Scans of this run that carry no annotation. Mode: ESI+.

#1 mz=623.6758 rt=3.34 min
129.0980;48 136.0719;44 156.0741;48 181.0948;73 240.1326;35 292.1300;44 519.2903;51 621.3340;42 622.0293;999 623.6728;144

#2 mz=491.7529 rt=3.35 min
110.0670;106 120.0754;205 129.0979;94 169.0924;91 187.1048;999 188.1091;117 199.1054;138 223.1540;250 227.1014;259 229.1132;89 229.1526;229 251.1468;382 263.1409;106 298.1385;200

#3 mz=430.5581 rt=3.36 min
102.0506;143 110.0667;764 120.0762;825 129.0976;168 141.0996;151 169.0929;583 173.1257;134 223.1520;787 227.1105;743 251.1497;999 298.1419;409 326.1844;213 405.2192;142 419.2469;286

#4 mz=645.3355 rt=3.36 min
110.0676;115 136.0712;81 213.1543;77 223.1519;548 224.1522;75 227.1083;118 244.1270;119 251.1489;938 252.1525;178 494.2736;104 520.2687;97 546.2651;82 643.3581;80 645.3322;999

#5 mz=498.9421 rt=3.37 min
86.0909;335 129.1001;339 132.0988;399 166.0570;495 203.1372;307 215.1351;303 237.1321;799 238.1338;290 240.0954;640 245.1866;330 258.1062;999 350.2210;282 353.1816;373 451.2629;366

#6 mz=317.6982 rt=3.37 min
84.0756;67 86.0887;79 103.0506;111 120.0762;999 121.0788;146 129.0975;132 129.1143;71 131.0439;69 132.0769;65 138.1236;66 146.0562;79 166.0839;155 170.0563;147 197.1252;111

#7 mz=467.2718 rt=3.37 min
120.0767;395 129.0974;683 136.0730;551 156.0725;364 157.1304;999 185.1229;325 186.0862;249 226.1152;735 248.1547;210 375.2096;512 375.7144;311 376.2158;199 389.1865;512 390.1858;199

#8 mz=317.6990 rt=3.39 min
84.0747;106 103.0503;87 120.0768;999 121.0778;143 129.0969;221 130.0998;86 166.0839;232 171.1096;142 183.1458;130 188.0658;108 200.1718;128 257.1971;79 270.1859;89 271.2149;132

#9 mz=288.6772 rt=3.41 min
86.0914;62 95.0538;40 110.0661;999 110.1026;40 111.0676;71 116.0654;314 138.0629;48 178.1308;532 179.1366;52 181.1059;53 223.1533;655 224.1598;76 234.1236;45 251.1491;183

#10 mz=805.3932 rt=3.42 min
187.1019;42 268.1679;37 277.1148;45 279.1119;73 323.1680;80 427.2175;54 429.2293;37 430.2249;63 509.2694;43 527.2812;999 528.2824;354 529.2885;45 803.4422;181 805.3953;249

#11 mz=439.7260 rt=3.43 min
86.0911;475 110.0667;624 120.0761;590 132.0985;683 136.0713;554 165.0515;413 182.0816;398 201.1171;399 203.1007;869 215.1356;999 216.0958;692 231.0995;387 233.1481;570 433.2107;561

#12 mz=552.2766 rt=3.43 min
86.0911;379 136.0712;366 213.1560;478 246.1231;335 263.1382;444 274.1168;445 278.1490;330 296.1604;346 371.2228;304 395.2288;607 516.7256;999 517.2272;399 546.2707;530 546.6122;478

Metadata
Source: Homo sapiens
Mass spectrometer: maXis
Run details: clinical group: cystic fibrosis; method: Bruker maXis Impact II, C18 reversed-phase LC-MS/MS; material: sputum; extract: ethyl acetate and methanol
Study: Longitudinal CF Sputum Samples
Repository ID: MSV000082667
